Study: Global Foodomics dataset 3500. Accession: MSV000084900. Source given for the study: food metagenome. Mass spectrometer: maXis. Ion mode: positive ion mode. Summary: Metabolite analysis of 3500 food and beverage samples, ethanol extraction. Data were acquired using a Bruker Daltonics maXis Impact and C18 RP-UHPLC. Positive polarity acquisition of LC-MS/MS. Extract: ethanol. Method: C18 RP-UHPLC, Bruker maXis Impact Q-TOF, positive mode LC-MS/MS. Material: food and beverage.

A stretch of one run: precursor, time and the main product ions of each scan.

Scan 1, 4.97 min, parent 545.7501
mid: [335.1565	358.1615	400.6786	414.1796]
high: [120.0803	399.6789	400.1797	413.6765	472.2126	545.7511]

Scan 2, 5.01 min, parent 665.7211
mid: [86.0972	136.0745	230.1120	231.1687	249.1593	258.1093	277.1531	405.2126	623.0341]
high: [622.0321]

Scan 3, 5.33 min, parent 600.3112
mid: [166.0870	217.1356	219.1499	245.1297	247.1455	313.1514	318.1829	326.1713]
high: [120.0809	227.1016]

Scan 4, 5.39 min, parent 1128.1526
mid: [233.1644	421.1737	537.3046	665.3691	795.4123]
high: [261.1606	374.2427	441.3059	794.4052	1128.1501]

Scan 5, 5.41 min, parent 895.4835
high: [227.1024	326.1714	355.1635	454.2310	471.2215	491.2488	567.3154	624.3367	735.3723	806.4028]

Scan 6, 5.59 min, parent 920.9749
mid: [120.0804	227.1041	246.1170	316.1628	326.1682	392.1823	489.2334	490.2389	560.2712]
high: [245.1145]

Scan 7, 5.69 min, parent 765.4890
mid: [120.0818	234.1680	245.1844	262.1628	375.2462	408.2318	521.3085]
high: [233.1647	261.1597	374.2436]

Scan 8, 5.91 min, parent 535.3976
low: [532.3587]
mid: [184.0742	533.3824]
high: [535.3983]

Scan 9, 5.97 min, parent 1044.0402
mid: [199.1087	265.1553	492.2495	570.2919	736.3723]
high: [227.1038	326.1730	471.2264	491.2525	735.3714]

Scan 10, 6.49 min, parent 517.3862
low: [124.9976	335.2557	362.2393	500.3239]
mid: [104.1061	185.0757	460.2130	515.3741]
high: [184.0729	517.3865]

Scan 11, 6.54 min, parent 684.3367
mid: [120.0447	150.0556	338.2776	600.2955	630.3005]
high: [166.0497	196.0600	214.0716	232.0813	337.2737]

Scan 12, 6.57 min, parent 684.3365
mid: [120.0431	122.0569	338.2780	600.2925	601.2895]
high: [166.0497	196.0601	214.0708	232.0825	337.2737]

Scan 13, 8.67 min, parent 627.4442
low: [192.1459	479.9932	560.0239]
mid: [334.2467	348.2620	451.3045	542.0090	625.0388	627.4509]
high: [624.0339]

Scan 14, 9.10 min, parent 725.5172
low: [307.2667	723.4566]
mid: [308.2637]
high: [725.5184]

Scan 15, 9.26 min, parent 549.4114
mid: [409.2885	494.0034]
high: [549.4109]

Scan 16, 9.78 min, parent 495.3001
mid: [494.5684	495.5670]
high: [495.3012]

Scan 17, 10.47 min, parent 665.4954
mid: [622.0305]
high: [665.4963]

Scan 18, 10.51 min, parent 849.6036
low: [307.2641	552.3496]
mid: [551.3549	847.5955]
high: [849.6071]

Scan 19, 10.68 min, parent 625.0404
low: [475.9937	477.9895	558.0163]
mid: [540.0059	623.0320]
high: [622.0291]

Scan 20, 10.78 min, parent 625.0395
low: [477.9894	558.0173]
mid: [540.0062	623.0319]
high: [622.0292]

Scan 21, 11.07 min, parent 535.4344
low: [281.2940	299.3026	309.8166	318.7949	336.8063	381.7977	426.7984	532.3910]
mid: [282.2807]
high: [535.4335]

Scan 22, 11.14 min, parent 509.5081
mid: [253.2628	255.2519	271.2732	281.2889	283.2807	299.3060	507.3319	509.5058]
high: [254.2476	282.2788]

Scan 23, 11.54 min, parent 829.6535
low: [307.2590	691.5389	827.6475]
mid: [690.5400]
high: [689.5352	829.6526]

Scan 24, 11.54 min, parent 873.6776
low: [307.2646	308.2650	576.4329	577.4360	871.6030	871.6717]
mid: [575.4341]
high: [873.6802]

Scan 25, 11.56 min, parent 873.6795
low: [109.0993	307.2644	308.2622	576.4321	733.5468	871.6173]
mid: [575.4294]
high: [873.6788]

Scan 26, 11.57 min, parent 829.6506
low: [307.2625	308.2650	532.4049]
mid: [531.4052	689.5353	690.5306]
high: [829.6522]

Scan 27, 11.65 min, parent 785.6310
low: [187.0341	488.3864	499.3716	647.5169]
mid: [487.3756	645.5060	646.5111]
high: [785.6260]

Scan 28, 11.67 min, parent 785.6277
low: [187.0354	307.2621	488.3777	646.4484	647.5132	783.6531]
mid: [487.3781	645.5058	646.5096]
high: [785.6273]

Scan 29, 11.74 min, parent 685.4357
low: [665.4625]
high: [685.4353]

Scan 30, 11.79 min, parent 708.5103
mid: [439.2011	496.2717	665.4642]
high: [495.2676	551.3295	552.3324	607.3923	608.3939	663.4540	664.4590]

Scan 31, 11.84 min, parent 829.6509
low: [263.2378	265.2528	307.2614	308.2720	691.5449]
mid: [410.2965	690.5396]
high: [409.2935	689.5321	829.6529]

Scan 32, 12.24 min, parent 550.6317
high: [548.4824	550.6283]

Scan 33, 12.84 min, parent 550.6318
high: [548.4819	550.6287]

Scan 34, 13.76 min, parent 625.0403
low: [477.9898	558.0168]
mid: [540.0063	623.0319]
high: [622.0290]

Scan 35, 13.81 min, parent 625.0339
low: [393.9711	475.9926	477.9883	558.0165]
mid: [540.0057	623.0313]
high: [622.0286]
